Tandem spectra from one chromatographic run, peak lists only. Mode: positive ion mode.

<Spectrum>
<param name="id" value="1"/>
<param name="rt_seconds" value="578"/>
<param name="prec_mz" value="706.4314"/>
<m_z>690.169 689.067 671.209 603.273 585.054 517.294 498.833 431.091 412.841 327.055</m_z>
<rel_int>0.31 1.00 0.16 0.32 0.24 0.16 0.23 0.20 0.17 0.16</rel_int>
</Spectrum>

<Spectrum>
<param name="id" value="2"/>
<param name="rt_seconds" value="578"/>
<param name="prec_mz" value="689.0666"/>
<m_z>671.029 603.145 584.950 517.245 498.950 431.294 412.921 345.209 327.044 241.033</m_z>
<rel_int>0.52 1.00 0.66 0.48 0.61 0.56 0.32 0.34 0.33 0.18</rel_int>
</Spectrum>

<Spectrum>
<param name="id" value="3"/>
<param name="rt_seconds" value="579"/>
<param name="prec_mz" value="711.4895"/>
<m_z>709.479 692.311 626.398 625.399 611.396 540.309 539.342 454.384 453.261 367.234</m_z>
<rel_int>0.17 0.16 0.38 1.00 0.11 0.22 0.77 0.19 0.80 0.43</rel_int>
</Spectrum>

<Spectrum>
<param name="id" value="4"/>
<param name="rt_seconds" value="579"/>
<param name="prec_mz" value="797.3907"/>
<m_z>797.396 778.277 712.416 711.478 626.485 625.384 540.330 539.300 453.207 367.344</m_z>
<rel_int>1.00 0.06 0.13 0.40 0.07 0.31 0.08 0.30 0.28 0.06</rel_int>
</Spectrum>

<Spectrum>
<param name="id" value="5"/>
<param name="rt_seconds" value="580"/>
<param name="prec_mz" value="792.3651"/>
<m_z>775.176 757.594 689.329 670.969 585.058 517.118 498.876 431.150 412.851 326.904</m_z>
<rel_int>1.00 0.53 0.49 0.51 0.59 0.39 0.60 0.43 0.38 0.43</rel_int>
</Spectrum>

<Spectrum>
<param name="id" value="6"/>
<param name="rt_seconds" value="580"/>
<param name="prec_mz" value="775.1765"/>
<m_z>757.050 689.393 670.803 603.226 585.049 517.382 498.763 431.233 412.881 327.102</m_z>
<rel_int>0.37 0.79 1.00 0.56 0.61 0.40 0.59 0.61 0.20 0.39</rel_int>
</Spectrum>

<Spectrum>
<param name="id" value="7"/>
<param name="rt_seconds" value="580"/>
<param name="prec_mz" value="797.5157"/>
<m_z>778.164 712.468 711.388 626.403 625.393 540.328 539.375 454.289 453.211 367.343</m_z>
<rel_int>0.16 0.38 1.00 0.21 0.71 0.18 0.75 0.15 0.69 0.14</rel_int>
</Spectrum>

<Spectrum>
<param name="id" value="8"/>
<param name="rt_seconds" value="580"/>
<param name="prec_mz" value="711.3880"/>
<m_z>711.383 626.493 625.416 540.358 539.389 454.211 453.286 368.138 367.236 281.291</m_z>
<rel_int>1.00 0.14 0.58 0.15 0.36 0.09 0.39 0.06 0.34 0.06</rel_int>
</Spectrum>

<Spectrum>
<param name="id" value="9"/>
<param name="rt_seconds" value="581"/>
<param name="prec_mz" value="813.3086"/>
<m_z>811.539 794.348 728.473 727.330 642.406 641.404 556.284 555.239 470.311 469.241</m_z>
<rel_int>0.37 0.11 0.28 1.00 0.22 0.69 0.18 0.75 0.12 0.63</rel_int>
</Spectrum>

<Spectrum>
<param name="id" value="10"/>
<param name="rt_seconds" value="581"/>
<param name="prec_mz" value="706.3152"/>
<m_z>690.218 689.154 671.052 603.256 584.944 517.183 499.032 431.136 412.909 326.991</m_z>
<rel_int>0.27 1.00 0.15 0.29 0.22 0.17 0.16 0.19 0.14 0.14</rel_int>
</Spectrum>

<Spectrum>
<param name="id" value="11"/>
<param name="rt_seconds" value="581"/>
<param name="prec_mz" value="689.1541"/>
<m_z>670.903 603.269 584.973 517.269 498.928 498.187 431.132 412.942 345.195 326.918</m_z>
<rel_int>0.55 1.00 0.85 0.41 0.61 0.17 0.47 0.33 0.26 0.39</rel_int>
</Spectrum>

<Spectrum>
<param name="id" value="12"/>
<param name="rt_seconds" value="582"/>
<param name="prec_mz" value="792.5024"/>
<m_z>776.239 775.168 689.165 671.088 584.989 517.228 498.906 431.198 412.873 327.038</m_z>
<rel_int>0.35 1.00 0.45 0.43 0.51 0.40 0.48 0.43 0.35 0.39</rel_int>
</Spectrum>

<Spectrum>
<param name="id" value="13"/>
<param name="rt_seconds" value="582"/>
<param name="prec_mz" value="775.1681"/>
<m_z>757.178 689.323 670.898 603.136 584.905 517.127 498.952 431.300 412.950 326.829</m_z>
<rel_int>0.27 0.74 1.00 0.46 0.76 0.47 0.40 0.41 0.23 0.23</rel_int>
</Spectrum>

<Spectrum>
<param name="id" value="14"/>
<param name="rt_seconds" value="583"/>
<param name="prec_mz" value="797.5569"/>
<m_z>778.177 712.373 711.353 626.367 625.371 540.404 539.391 454.339 453.279 367.194</m_z>
<rel_int>0.13 0.35 1.00 0.25 0.82 0.17 0.85 0.18 0.69 0.13</rel_int>
</Spectrum>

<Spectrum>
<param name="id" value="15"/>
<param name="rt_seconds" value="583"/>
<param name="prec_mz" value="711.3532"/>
<m_z>627.542 626.436 625.473 540.348 539.322 454.383 453.277 368.387 367.268 281.305</m_z>
<rel_int>0.07 0.17 1.00 0.17 0.85 0.12 0.86 0.05 0.22 0.12</rel_int>
</Spectrum>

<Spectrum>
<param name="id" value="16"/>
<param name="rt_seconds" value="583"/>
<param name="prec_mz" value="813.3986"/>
<m_z>811.478 729.555 728.428 727.311 642.388 641.315 556.411 555.329 470.208 469.307</m_z>
<rel_int>0.21 0.14 0.32 1.00 0.30 0.88 0.24 0.77 0.12 0.68</rel_int>
</Spectrum>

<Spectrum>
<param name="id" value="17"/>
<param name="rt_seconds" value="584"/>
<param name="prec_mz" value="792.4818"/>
<m_z>776.327 775.198 689.279 670.998 584.952 517.174 498.910 431.142 413.075 326.890</m_z>
<rel_int>0.29 1.00 0.42 0.46 0.53 0.38 0.47 0.43 0.29 0.39</rel_int>
</Spectrum>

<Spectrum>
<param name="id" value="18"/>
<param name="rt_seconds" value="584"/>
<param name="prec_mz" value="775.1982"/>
<m_z>757.144 689.284 671.112 670.472 603.345 584.867 517.214 498.911 431.159 326.865</m_z>
<rel_int>0.62 0.85 0.96 0.20 0.33 1.00 0.62 0.61 0.46 0.38</rel_int>
</Spectrum>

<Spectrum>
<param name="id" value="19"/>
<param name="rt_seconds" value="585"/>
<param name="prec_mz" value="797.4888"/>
<m_z>778.155 712.374 711.343 626.396 625.460 540.323 539.360 454.184 453.249 367.252</m_z>
<rel_int>0.09 0.36 1.00 0.22 0.73 0.19 0.73 0.16 0.70 0.17</rel_int>
</Spectrum>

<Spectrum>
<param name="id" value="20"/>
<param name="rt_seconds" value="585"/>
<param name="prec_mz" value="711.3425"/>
<m_z>626.418 625.300 541.392 540.183 539.427 454.481 453.241 367.274 282.157 281.106</m_z>
<rel_int>0.32 1.00 0.02 0.07 0.74 0.22 0.83 0.41 0.02 0.07</rel_int>
</Spectrum>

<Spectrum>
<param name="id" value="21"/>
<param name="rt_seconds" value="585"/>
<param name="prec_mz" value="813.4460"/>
<m_z>811.528 728.351 727.305 643.400 642.352 641.272 556.402 555.235 470.283 469.297</m_z>
<rel_int>0.18 0.39 1.00 0.11 0.23 0.88 0.27 0.82 0.17 0.77</rel_int>
</Spectrum>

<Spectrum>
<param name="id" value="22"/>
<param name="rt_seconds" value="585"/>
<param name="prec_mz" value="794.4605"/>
<m_z>776.203 775.134 689.278 671.040 585.039 517.129 498.969 431.217 412.816 327.076</m_z>
<rel_int>0.36 1.00 0.34 0.39 0.39 0.31 0.38 0.37 0.32 0.28</rel_int>
</Spectrum>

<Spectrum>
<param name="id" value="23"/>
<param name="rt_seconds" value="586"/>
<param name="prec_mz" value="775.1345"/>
<m_z>757.039 689.231 670.994 670.117 603.261 584.944 517.128 498.791 431.208 327.212</m_z>
<rel_int>0.24 0.62 1.00 0.14 0.27 0.81 0.50 0.49 0.28 0.17</rel_int>
</Spectrum>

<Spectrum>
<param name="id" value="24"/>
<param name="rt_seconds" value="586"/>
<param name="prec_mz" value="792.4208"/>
<m_z>775.071 757.344 689.256 671.081 584.994 517.137 498.940 431.114 412.814 327.009</m_z>
<rel_int>1.00 0.34 0.36 0.41 0.53 0.40 0.43 0.36 0.37 0.31</rel_int>
</Spectrum>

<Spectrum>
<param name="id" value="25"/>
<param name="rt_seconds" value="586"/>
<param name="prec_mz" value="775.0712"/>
<m_z>756.841 689.338 670.901 603.286 585.034 517.349 498.976 431.293 412.840 326.946</m_z>
<rel_int>0.27 0.64 1.00 0.39 0.52 0.37 0.60 0.40 0.27 0.28</rel_int>
</Spectrum>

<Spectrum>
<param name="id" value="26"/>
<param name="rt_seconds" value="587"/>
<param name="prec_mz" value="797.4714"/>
<m_z>778.038 712.459 711.436 626.410 625.395 540.327 539.350 454.334 453.293 367.241</m_z>
<rel_int>0.12 0.36 1.00 0.21 0.65 0.19 0.75 0.17 0.70 0.13</rel_int>
</Spectrum>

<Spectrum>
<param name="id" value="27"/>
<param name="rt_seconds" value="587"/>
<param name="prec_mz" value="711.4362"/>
<m_z>626.413 625.388 540.333 539.377 454.425 453.355 369.155 368.410 367.331 281.184</m_z>
<rel_int>0.25 0.85 0.17 0.43 0.10 1.00 0.05 0.09 0.33 0.11</rel_int>
</Spectrum>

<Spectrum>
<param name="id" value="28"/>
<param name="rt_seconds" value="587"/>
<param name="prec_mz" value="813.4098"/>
<m_z>811.530 729.444 728.433 727.458 642.373 641.360 556.258 555.198 470.283 469.204</m_z>
<rel_int>0.10 0.12 0.33 1.00 0.18 0.82 0.18 0.68 0.12 0.62</rel_int>
</Spectrum>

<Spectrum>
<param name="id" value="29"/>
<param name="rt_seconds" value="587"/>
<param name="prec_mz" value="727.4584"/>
<m_z>725.450 643.454 642.275 641.336 556.198 555.293 471.088 470.356 469.322 383.363</m_z>
<rel_int>0.15 0.09 0.23 1.00 0.15 0.76 0.05 0.34 0.86 0.21</rel_int>
</Spectrum>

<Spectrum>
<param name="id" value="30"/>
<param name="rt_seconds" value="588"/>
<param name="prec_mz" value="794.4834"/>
<m_z>776.219 775.140 689.211 670.989 584.994 517.238 498.862 431.162 412.950 327.033</m_z>
<rel_int>0.36 1.00 0.34 0.47 0.50 0.32 0.46 0.35 0.25 0.30</rel_int>
</Spectrum>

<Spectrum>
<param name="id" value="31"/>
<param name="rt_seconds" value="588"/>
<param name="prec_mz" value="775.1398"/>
<m_z>756.968 689.251 671.178 670.567 603.344 584.945 517.135 498.729 431.107 327.021</m_z>
<rel_int>0.54 0.82 1.00 0.38 0.44 0.94 0.58 0.64 0.41 0.35</rel_int>
</Spectrum>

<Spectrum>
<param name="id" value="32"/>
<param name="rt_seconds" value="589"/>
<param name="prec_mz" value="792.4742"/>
<m_z>776.271 775.219 689.156 671.022 585.061 517.234 499.011 431.204 412.816 327.065</m_z>
<rel_int>0.36 1.00 0.46 0.47 0.58 0.41 0.42 0.41 0.38 0.33</rel_int>
</Spectrum>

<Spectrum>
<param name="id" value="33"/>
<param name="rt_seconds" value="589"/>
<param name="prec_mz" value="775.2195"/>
<m_z>756.821 689.230 670.990 603.248 584.876 517.194 499.065 431.264 345.156 326.866</m_z>
<rel_int>0.53 0.75 1.00 0.45 0.88 0.45 0.45 0.46 0.21 0.27</rel_int>
</Spectrum>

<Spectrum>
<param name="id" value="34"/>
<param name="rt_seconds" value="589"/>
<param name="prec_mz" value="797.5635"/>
<m_z>778.143 712.374 711.370 626.417 625.340 540.382 539.388 454.276 453.216 367.267</m_z>
<rel_int>0.13 0.36 1.00 0.24 0.67 0.20 0.83 0.17 0.69 0.14</rel_int>
</Spectrum>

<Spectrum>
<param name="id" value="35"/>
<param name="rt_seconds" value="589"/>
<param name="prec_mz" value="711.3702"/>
<m_z>627.445 626.245 625.299 540.344 539.403 455.301 454.232 453.317 367.253 281.090</m_z>
<rel_int>0.06 0.27 1.00 0.21 0.78 0.09 0.17 0.86 0.23 0.12</rel_int>
</Spectrum>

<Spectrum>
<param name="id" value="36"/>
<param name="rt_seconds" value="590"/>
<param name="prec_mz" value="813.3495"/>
<m_z>729.493 728.436 727.396 642.283 641.372 556.406 555.274 470.247 469.351 383.232</m_z>
<rel_int>0.13 0.40 1.00 0.19 0.78 0.30 0.79 0.14 0.66 0.10</rel_int>
</Spectrum>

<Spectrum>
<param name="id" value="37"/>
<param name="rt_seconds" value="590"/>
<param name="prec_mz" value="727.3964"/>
<m_z>684.556 643.290 642.584 641.314 556.404 555.319 470.329 469.308 384.472 383.102</m_z>
<rel_int>0.11 0.08 0.19 1.00 0.30 0.61 0.25 0.83 0.13 0.35</rel_int>
</Spectrum>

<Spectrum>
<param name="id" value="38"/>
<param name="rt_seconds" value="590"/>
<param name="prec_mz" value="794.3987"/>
<m_z>776.252 775.236 689.226 671.055 585.069 517.165 498.949 431.222 412.865 326.989</m_z>
<rel_int>0.35 1.00 0.33 0.43 0.43 0.32 0.42 0.38 0.28 0.24</rel_int>
</Spectrum>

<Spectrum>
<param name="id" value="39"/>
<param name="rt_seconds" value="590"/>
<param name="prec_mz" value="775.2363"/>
<m_z>757.041 689.318 671.109 670.438 603.241 585.010 517.277 498.680 431.055 327.151</m_z>
<rel_int>0.43 0.72 1.00 0.29 0.31 0.66 0.35 0.58 0.59 0.34</rel_int>
</Spectrum>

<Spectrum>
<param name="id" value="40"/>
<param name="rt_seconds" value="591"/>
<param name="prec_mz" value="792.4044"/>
<m_z>776.329 775.188 689.248 670.953 584.993 517.193 498.999 431.211 412.926 326.988</m_z>
<rel_int>0.31 1.00 0.48 0.45 0.48 0.38 0.44 0.39 0.31 0.34</rel_int>
</Spectrum>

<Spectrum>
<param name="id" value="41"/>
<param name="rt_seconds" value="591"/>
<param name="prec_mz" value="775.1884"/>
<m_z>757.262 689.252 670.867 603.245 585.077 584.434 517.202 499.090 431.265 327.053</m_z>
<rel_int>0.22 0.65 1.00 0.28 0.47 0.19 0.36 0.47 0.23 0.20</rel_int>
</Spectrum>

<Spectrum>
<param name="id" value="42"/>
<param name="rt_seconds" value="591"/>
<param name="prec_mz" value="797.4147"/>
<m_z>797.425 778.104 712.417 711.406 626.384 625.399 540.382 539.377 454.261 453.298</m_z>
<rel_int>1.00 0.05 0.14 0.39 0.10 0.25 0.07 0.28 0.05 0.26</rel_int>
</Spectrum>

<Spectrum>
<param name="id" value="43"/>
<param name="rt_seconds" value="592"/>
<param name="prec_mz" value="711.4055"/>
<m_z>627.442 626.454 625.445 540.406 539.293 455.181 454.236 453.361 368.241 367.270</m_z>
<rel_int>0.09 0.05 1.00 0.07 0.50 0.09 0.04 0.95 0.06 0.63</rel_int>
</Spectrum>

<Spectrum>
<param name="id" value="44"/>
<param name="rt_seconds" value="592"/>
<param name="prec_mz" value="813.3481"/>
<m_z>811.582 729.520 728.364 727.376 642.451 641.378 556.334 555.262 469.264 383.137</m_z>
<rel_int>0.12 0.14 0.33 1.00 0.23 0.73 0.23 0.66 0.54 0.11</rel_int>
</Spectrum>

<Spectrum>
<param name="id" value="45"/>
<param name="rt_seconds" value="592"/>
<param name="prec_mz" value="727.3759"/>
<m_z>642.355 641.328 556.461 555.382 470.245 469.356 385.292 383.209</m_z>
<rel_int>0.05 0.81 0.32 1.00 0.16 0.38 0.09 0.25</rel_int>
</Spectrum>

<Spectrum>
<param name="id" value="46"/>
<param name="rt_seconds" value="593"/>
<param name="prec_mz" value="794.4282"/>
<m_z>776.270 775.273 689.163 670.926 585.015 517.266 499.001 431.235 412.733 326.986</m_z>
<rel_int>0.36 1.00 0.36 0.42 0.46 0.30 0.36 0.33 0.27 0.25</rel_int>
</Spectrum>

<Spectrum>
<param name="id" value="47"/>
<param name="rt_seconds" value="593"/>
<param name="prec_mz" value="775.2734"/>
<m_z>756.852 689.269 671.053 603.401 584.982 517.267 498.962 431.094 412.977 327.021</m_z>
<rel_int>0.43 0.71 1.00 0.48 0.74 0.47 0.53 0.46 0.33 0.26</rel_int>
</Spectrum>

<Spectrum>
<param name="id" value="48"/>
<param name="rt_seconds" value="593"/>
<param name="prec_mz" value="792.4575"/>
<m_z>776.200 775.168 689.142 671.069 584.933 517.204 498.841 431.160 412.892 327.031</m_z>
<rel_int>0.28 1.00 0.41 0.42 0.48 0.37 0.56 0.35 0.34 0.36</rel_int>
</Spectrum>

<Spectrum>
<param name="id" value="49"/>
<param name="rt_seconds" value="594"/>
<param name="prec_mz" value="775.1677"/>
<m_z>756.981 689.195 670.845 603.235 584.911 517.169 498.842 431.292 326.885 241.108</m_z>
<rel_int>0.35 1.00 0.98 0.48 0.57 0.47 0.54 0.25 0.27 0.15</rel_int>
</Spectrum>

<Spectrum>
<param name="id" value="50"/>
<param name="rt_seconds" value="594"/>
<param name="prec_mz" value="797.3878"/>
<m_z>778.255 712.474 711.412 626.407 625.385 540.354 539.282 454.268 453.313 367.234</m_z>
<rel_int>0.16 0.30 1.00 0.19 0.69 0.20 0.79 0.10 0.72 0.17</rel_int>
</Spectrum>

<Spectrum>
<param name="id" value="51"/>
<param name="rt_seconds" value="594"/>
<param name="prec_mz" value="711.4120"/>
<m_z>626.310 625.268 540.371 539.379 454.244 453.253 368.317 367.296 281.234</m_z>
<rel_int>0.11 1.00 0.17 0.59 0.12 0.75 0.04 0.25 0.02</rel_int>
</Spectrum>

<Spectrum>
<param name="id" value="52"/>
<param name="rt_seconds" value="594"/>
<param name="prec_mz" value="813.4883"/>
<m_z>811.524 729.412 728.385 727.384 642.353 641.234 556.312 555.321 470.297 469.294</m_z>
<rel_int>0.11 0.11 0.37 1.00 0.32 0.86 0.16 0.81 0.15 0.60</rel_int>
</Spectrum>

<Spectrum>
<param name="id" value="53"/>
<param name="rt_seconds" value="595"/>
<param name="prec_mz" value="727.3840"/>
<m_z>659.411 643.500 642.441 641.314 557.515 556.217 555.354 471.436 469.270 383.136</m_z>
<rel_int>0.06 0.03 0.43 1.00 0.06 0.25 0.92 0.04 0.64 0.09</rel_int>
</Spectrum>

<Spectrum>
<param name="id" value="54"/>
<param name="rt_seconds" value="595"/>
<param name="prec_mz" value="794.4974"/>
<m_z>776.198 775.158 689.209 671.130 585.175 517.210 498.855 431.215 412.819 326.929</m_z>
<rel_int>0.45 1.00 0.36 0.36 0.54 0.33 0.46 0.36 0.29 0.36</rel_int>
</Spectrum>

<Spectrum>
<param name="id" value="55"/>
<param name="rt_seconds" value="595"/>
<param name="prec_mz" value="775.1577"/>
<m_z>757.182 756.494 689.231 670.965 603.117 584.934 517.302 498.898 431.169 326.810</m_z>
<rel_int>0.20 0.20 0.63 0.99 0.52 1.00 0.49 0.53 0.37 0.22</rel_int>
</Spectrum>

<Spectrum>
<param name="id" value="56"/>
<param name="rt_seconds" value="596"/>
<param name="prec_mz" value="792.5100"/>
<m_z>776.230 775.117 689.176 671.053 603.200 585.099 517.227 498.872 431.120 326.915</m_z>
<rel_int>0.30 1.00 0.37 0.43 0.30 0.42 0.36 0.42 0.36 0.42</rel_int>
</Spectrum>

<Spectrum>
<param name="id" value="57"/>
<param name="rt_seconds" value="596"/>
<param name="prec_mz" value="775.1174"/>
<m_z>757.140 689.274 670.871 603.271 585.135 584.510 517.224 498.838 431.123 412.807</m_z>
<rel_int>0.27 0.74 1.00 0.38 0.78 0.18 0.40 0.69 0.29 0.26</rel_int>
</Spectrum>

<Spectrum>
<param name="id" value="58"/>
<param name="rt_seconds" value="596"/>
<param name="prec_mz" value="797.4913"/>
<m_z>778.107 712.362 711.333 626.443 625.368 540.371 539.380 454.185 453.217 367.275</m_z>
<rel_int>0.14 0.36 1.00 0.18 0.72 0.18 0.78 0.15 0.63 0.12</rel_int>
</Spectrum>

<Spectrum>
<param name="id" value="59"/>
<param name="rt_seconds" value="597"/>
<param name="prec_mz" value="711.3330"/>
<m_z>626.351 625.323 540.289 539.286 455.285 454.218 453.349 368.284 367.376 281.024</m_z>
<rel_int>0.14 1.00 0.11 0.49 0.06 0.05 0.46 0.02 0.35 0.03</rel_int>
</Spectrum>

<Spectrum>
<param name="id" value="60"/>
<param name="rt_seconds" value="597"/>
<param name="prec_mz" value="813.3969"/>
<m_z>811.534 728.352 727.388 642.429 641.310 556.337 555.348 470.420 469.243 383.228</m_z>
<rel_int>0.14 0.35 1.00 0.16 0.64 0.20 0.83 0.10 0.57 0.10</rel_int>
</Spectrum>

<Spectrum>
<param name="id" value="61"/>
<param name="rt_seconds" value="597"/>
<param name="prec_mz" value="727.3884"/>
<m_z>727.393 724.561 643.391 642.251 641.339 556.430 555.374 470.282 469.310 383.320</m_z>
<rel_int>1.00 0.04 0.03 0.11 0.30 0.12 0.41 0.14 0.32 0.13</rel_int>
</Spectrum>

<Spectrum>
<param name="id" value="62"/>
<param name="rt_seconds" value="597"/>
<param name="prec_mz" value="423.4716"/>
<m_z>421.431 407.440 406.316 405.304 403.436 387.377 362.300 239.247 228.279 225.039</m_z>
<rel_int>0.27 0.46 0.27 1.00 0.32 0.20 0.09 0.21 0.11 0.07</rel_int>
</Spectrum>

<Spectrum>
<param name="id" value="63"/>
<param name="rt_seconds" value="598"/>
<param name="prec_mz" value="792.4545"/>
<m_z>776.226 775.190 689.182 671.035 585.223 517.222 498.819 431.225 412.876 326.998</m_z>
<rel_int>0.24 1.00 0.41 0.33 0.35 0.30 0.42 0.35 0.26 0.28</rel_int>
</Spectrum>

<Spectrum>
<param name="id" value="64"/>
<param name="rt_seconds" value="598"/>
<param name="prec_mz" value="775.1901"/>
<m_z>756.918 689.327 671.122 670.342 603.342 584.807 517.202 431.161 412.985 327.097</m_z>
<rel_int>0.50 0.78 0.96 0.38 0.43 1.00 0.50 0.45 0.34 0.33</rel_int>
</Spectrum>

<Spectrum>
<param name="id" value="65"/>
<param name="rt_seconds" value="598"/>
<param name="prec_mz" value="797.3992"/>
<m_z>778.310 712.418 711.465 626.313 625.314 540.371 539.226 454.388 453.307 367.314</m_z>
<rel_int>0.14 0.42 1.00 0.27 0.83 0.20 0.88 0.17 0.90 0.17</rel_int>
</Spectrum>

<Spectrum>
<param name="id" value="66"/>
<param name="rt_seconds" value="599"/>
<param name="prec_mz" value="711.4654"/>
<m_z>627.228 626.481 625.368 540.443 539.416 454.359 453.258 368.202 367.215 281.277</m_z>
<rel_int>0.11 0.25 1.00 0.20 0.60 0.13 0.85 0.02 0.42 0.19</rel_int>
</Spectrum>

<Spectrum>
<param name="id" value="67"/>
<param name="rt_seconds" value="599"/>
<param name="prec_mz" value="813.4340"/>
<m_z>813.422 811.558 729.318 728.417 727.467 642.277 641.320 556.356 555.264 469.246</m_z>
<rel_int>1.00 0.07 0.04 0.12 0.33 0.07 0.23 0.05 0.25 0.19</rel_int>
</Spectrum>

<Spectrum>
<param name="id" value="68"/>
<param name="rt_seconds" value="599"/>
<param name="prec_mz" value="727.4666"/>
<m_z>643.493 642.372 641.317 556.381 555.278 471.519 470.246 469.305 383.129 297.236</m_z>
<rel_int>0.09 0.53 1.00 0.51 0.63 0.15 0.13 0.84 0.27 0.04</rel_int>
</Spectrum>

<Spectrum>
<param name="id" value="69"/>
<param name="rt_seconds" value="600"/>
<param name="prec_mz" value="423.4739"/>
<m_z>423.472 421.433 407.302 406.477 405.339 404.408 403.446 333.173 313.226 227.189</m_z>
<rel_int>1.00 0.16 0.17 0.22 0.29 0.19 0.16 0.03 0.03 0.06</rel_int>
</Spectrum>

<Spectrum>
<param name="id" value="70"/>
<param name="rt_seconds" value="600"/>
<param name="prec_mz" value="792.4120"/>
<m_z>776.226 775.201 689.266 671.048 584.908 517.178 498.962 431.215 412.859 327.090</m_z>
<rel_int>0.34 1.00 0.43 0.50 0.52 0.41 0.41 0.43 0.33 0.36</rel_int>
</Spectrum>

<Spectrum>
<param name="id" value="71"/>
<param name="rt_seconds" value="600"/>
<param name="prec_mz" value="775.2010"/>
<m_z>757.059 689.132 671.107 603.283 585.147 517.358 498.909 431.148 412.911 326.946</m_z>
<rel_int>0.41 0.69 1.00 0.56 0.76 0.38 0.42 0.45 0.23 0.30</rel_int>
</Spectrum>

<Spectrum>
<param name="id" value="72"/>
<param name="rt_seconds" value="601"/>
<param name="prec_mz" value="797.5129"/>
<m_z>778.226 712.452 711.416 626.380 625.412 540.365 539.306 454.279 453.256 367.290</m_z>
<rel_int>0.10 0.35 1.00 0.21 0.66 0.17 0.77 0.15 0.63 0.13</rel_int>
</Spectrum>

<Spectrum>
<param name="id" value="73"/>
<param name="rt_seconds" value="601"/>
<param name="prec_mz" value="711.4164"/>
<m_z>711.412 627.377 626.506 625.410 540.428 539.393 454.328 453.285 367.364 280.974</m_z>
<rel_int>1.00 0.04 0.07 0.59 0.05 0.28 0.04 0.46 0.20 0.02</rel_int>
</Spectrum>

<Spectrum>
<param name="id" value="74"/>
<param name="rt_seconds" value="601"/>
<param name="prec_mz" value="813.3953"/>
<m_z>811.601 729.459 728.505 727.363 642.384 641.375 556.341 555.322 470.281 469.160</m_z>
<rel_int>0.30 0.13 0.34 1.00 0.23 0.95 0.24 0.92 0.17 0.70</rel_int>
</Spectrum>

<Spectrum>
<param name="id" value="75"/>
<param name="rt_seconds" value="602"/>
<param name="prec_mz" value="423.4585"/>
<m_z>407.431 406.398 405.307 404.272 403.329 387.465 366.374 365.286 279.315 239.286</m_z>
<rel_int>0.41 0.23 1.00 0.23 0.34 0.29 0.08 0.08 0.08 0.19</rel_int>
</Spectrum>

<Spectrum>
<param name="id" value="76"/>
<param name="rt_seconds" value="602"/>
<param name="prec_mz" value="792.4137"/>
<m_z>776.188 775.290 689.240 671.089 585.065 517.262 498.933 431.226 412.933 326.909</m_z>
<rel_int>0.31 1.00 0.48 0.39 0.53 0.40 0.58 0.45 0.32 0.43</rel_int>
</Spectrum>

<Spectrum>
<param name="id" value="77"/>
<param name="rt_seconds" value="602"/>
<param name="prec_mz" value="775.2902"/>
<m_z>756.878 689.200 670.951 603.159 584.990 517.358 498.824 431.265 412.703 326.975</m_z>
<rel_int>0.31 0.87 0.97 0.31 0.83 0.39 1.00 0.45 0.24 0.35</rel_int>
</Spectrum>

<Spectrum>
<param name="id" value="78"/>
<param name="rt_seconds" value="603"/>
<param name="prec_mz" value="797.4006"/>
<m_z>797.412 778.165 712.472 711.380 626.367 625.395 540.359 539.352 454.299 453.205</m_z>
<rel_int>1.00 0.06 0.15 0.41 0.08 0.26 0.09 0.32 0.06 0.27</rel_int>
</Spectrum>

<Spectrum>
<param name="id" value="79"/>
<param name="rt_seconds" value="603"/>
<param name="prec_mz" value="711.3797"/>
<m_z>627.425 626.582 625.375 540.317 539.344 454.343 453.266 369.239 367.263 281.121</m_z>
<rel_int>0.06 0.12 0.91 0.11 0.81 0.06 1.00 0.03 0.35 0.06</rel_int>
</Spectrum>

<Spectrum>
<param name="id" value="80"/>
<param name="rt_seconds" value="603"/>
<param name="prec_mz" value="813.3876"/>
<m_z>811.589 729.330 728.492 727.361 642.243 641.343 556.272 555.222 469.198 383.301</m_z>
<rel_int>0.46 0.12 0.36 1.00 0.26 0.82 0.24 0.80 0.61 0.13</rel_int>
</Spectrum>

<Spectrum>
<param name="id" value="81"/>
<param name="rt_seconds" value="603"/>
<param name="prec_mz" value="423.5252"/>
<m_z>421.326 407.340 406.474 405.460 403.466 389.451 387.272 378.670 327.265 239.182</m_z>
<rel_int>0.57 0.57 0.36 1.00 0.30 0.39 0.42 0.10 0.11 0.32</rel_int>
</Spectrum>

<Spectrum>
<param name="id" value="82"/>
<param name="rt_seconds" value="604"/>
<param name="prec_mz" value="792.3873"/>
<m_z>776.347 775.290 689.271 671.040 584.997 517.145 498.989 431.197 412.991 327.003</m_z>
<rel_int>0.29 1.00 0.45 0.46 0.55 0.39 0.45 0.43 0.29 0.31</rel_int>
</Spectrum>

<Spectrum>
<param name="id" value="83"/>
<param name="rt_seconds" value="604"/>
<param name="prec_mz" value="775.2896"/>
<m_z>757.145 689.322 670.976 603.341 584.986 517.186 498.886 431.176 413.081 327.086</m_z>
<rel_int>0.30 0.75 1.00 0.50 0.94 0.60 0.79 0.42 0.20 0.30</rel_int>
</Spectrum>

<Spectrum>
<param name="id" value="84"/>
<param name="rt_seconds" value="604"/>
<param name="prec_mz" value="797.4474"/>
<m_z>778.307 712.426 711.409 626.431 625.424 540.364 539.294 454.309 453.330 367.122</m_z>
<rel_int>0.12 0.35 1.00 0.22 0.75 0.19 0.76 0.17 0.74 0.12</rel_int>
</Spectrum>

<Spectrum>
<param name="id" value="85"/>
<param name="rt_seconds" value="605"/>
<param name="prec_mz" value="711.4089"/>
<m_z>627.488 626.356 625.401 540.246 539.316 455.092 454.341 453.308 368.271 367.134</m_z>
<rel_int>0.07 0.31 1.00 0.12 0.74 0.03 0.20 0.90 0.07 0.29</rel_int>
</Spectrum>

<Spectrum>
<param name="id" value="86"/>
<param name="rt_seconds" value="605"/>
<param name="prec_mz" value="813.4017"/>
<m_z>811.650 728.356 727.293 642.322 641.290 556.358 555.334 470.318 469.285 383.165</m_z>
<rel_int>0.37 0.39 1.00 0.23 0.70 0.20 0.79 0.14 0.61 0.11</rel_int>
</Spectrum>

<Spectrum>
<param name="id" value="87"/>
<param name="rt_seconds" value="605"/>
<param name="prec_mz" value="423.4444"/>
<m_z>407.331 406.298 405.303 404.685 403.276 377.418 362.962 337.313 311.286 239.201</m_z>
<rel_int>0.42 0.36 1.00 0.59 0.17 0.07 0.07 0.08 0.11 0.36</rel_int>
</Spectrum>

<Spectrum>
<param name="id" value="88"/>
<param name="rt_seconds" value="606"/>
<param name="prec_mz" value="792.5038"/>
<m_z>775.260 689.162 671.155 603.226 585.003 517.223 498.924 431.164 412.924 326.871</m_z>
<rel_int>1.00 0.44 0.34 0.28 0.49 0.37 0.48 0.34 0.30 0.37</rel_int>
</Spectrum>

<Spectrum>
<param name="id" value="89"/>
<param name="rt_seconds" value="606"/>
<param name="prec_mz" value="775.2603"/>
<m_z>757.030 689.169 670.922 603.242 584.871 517.213 498.775 431.243 345.283 326.926</m_z>
<rel_int>0.44 0.84 1.00 0.49 0.70 0.45 0.50 0.42 0.20 0.29</rel_int>
</Spectrum>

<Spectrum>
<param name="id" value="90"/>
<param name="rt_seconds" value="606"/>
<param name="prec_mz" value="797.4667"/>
<m_z>778.207 712.403 711.368 626.392 625.304 540.447 539.354 454.340 453.298 367.307</m_z>
<rel_int>0.16 0.30 1.00 0.22 0.57 0.18 0.79 0.19 0.60 0.12</rel_int>
</Spectrum>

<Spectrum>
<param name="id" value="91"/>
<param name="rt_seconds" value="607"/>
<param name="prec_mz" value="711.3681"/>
<m_z>626.313 625.253 540.325 539.447 454.324 453.373 368.189 367.129 281.147 195.242</m_z>
<rel_int>0.23 1.00 0.07 0.88 0.23 0.65 0.05 0.21 0.09 0.05</rel_int>
</Spectrum>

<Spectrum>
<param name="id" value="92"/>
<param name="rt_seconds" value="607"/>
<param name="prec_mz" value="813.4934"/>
<m_z>811.646 729.461 728.342 727.391 642.354 641.333 556.256 555.342 470.286 469.261</m_z>
<rel_int>0.42 0.12 0.40 1.00 0.24 0.73 0.18 0.83 0.13 0.64</rel_int>
</Spectrum>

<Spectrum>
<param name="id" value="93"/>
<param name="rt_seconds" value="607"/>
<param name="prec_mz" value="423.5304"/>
<m_z>421.439 407.474 406.352 405.227 403.295 387.417 367.198 365.219 363.166 239.231</m_z>
<rel_int>0.29 0.22 0.27 1.00 0.14 0.06 0.05 0.09 0.06 0.06</rel_int>
</Spectrum>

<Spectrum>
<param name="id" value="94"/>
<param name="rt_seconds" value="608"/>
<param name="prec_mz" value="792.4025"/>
<m_z>775.163 757.102 689.299 670.939 584.917 517.164 498.873 431.193 412.998 326.889</m_z>
<rel_int>1.00 0.29 0.41 0.46 0.53 0.34 0.48 0.37 0.30 0.34</rel_int>
</Spectrum>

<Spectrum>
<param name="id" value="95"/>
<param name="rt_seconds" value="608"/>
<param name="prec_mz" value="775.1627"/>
<m_z>757.085 689.272 671.120 603.244 584.933 517.205 499.047 498.311 431.200 326.795</m_z>
<rel_int>0.34 0.65 1.00 0.41 0.77 0.47 0.54 0.19 0.34 0.25</rel_int>
</Spectrum>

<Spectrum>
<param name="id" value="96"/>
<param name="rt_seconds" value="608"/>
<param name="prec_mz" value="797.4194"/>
<m_z>778.139 712.448 711.451 626.322 625.416 540.320 539.306 454.354 453.229 367.279</m_z>
<rel_int>0.23 0.33 1.00 0.22 0.72 0.21 0.75 0.16 0.73 0.15</rel_int>
</Spectrum>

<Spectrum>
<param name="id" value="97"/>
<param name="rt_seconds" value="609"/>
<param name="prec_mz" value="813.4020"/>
<m_z>811.622 729.566 728.458 727.392 642.416 641.338 556.386 555.269 470.210 469.192</m_z>
<rel_int>0.52 0.10 0.40 1.00 0.18 0.75 0.20 0.71 0.12 0.51</rel_int>
</Spectrum>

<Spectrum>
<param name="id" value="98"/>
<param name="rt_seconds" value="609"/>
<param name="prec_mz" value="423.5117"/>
<m_z>421.446 407.421 406.423 405.421 404.767 403.332 388.461 387.391 239.157 227.227</m_z>
<rel_int>0.67 0.30 0.19 1.00 0.65 0.30 0.10 0.48 0.25 0.13</rel_int>
</Spectrum>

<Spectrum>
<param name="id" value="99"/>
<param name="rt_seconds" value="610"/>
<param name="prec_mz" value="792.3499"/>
<m_z>775.193 757.418 689.216 671.167 584.913 517.231 498.965 431.163 412.895 326.953</m_z>
<rel_int>1.00 0.35 0.49 0.38 0.62 0.39 0.54 0.42 0.39 0.40</rel_int>
</Spectrum>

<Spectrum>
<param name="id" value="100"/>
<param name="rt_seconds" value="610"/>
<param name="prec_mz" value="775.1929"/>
<m_z>757.018 689.267 671.008 603.347 585.057 584.287 517.181 498.732 431.223 412.846</m_z>
<rel_int>0.41 0.83 1.00 0.64 0.59 0.21 0.36 0.41 0.39 0.29</rel_int>
</Spectrum>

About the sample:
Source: Natrarchaeobius chitinivorans
MS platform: LTQ XL
Study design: Intact polar lipids of halo(alkali)philic archaea from hypersaline lakes were profiled, one run per strain. The design is a survey of lipid composition across species, with no experimental treatment.
Setting: hypersaline lake isolate
Material: archaeal biomass lipid extract
Project: Lipidome of archaea From Hypersaline Lakes2
Tags: amylolytic natronoarchaea, sulfur-respiring haloarchaea, hypersaline lakes, lipids, archaea
MassIVE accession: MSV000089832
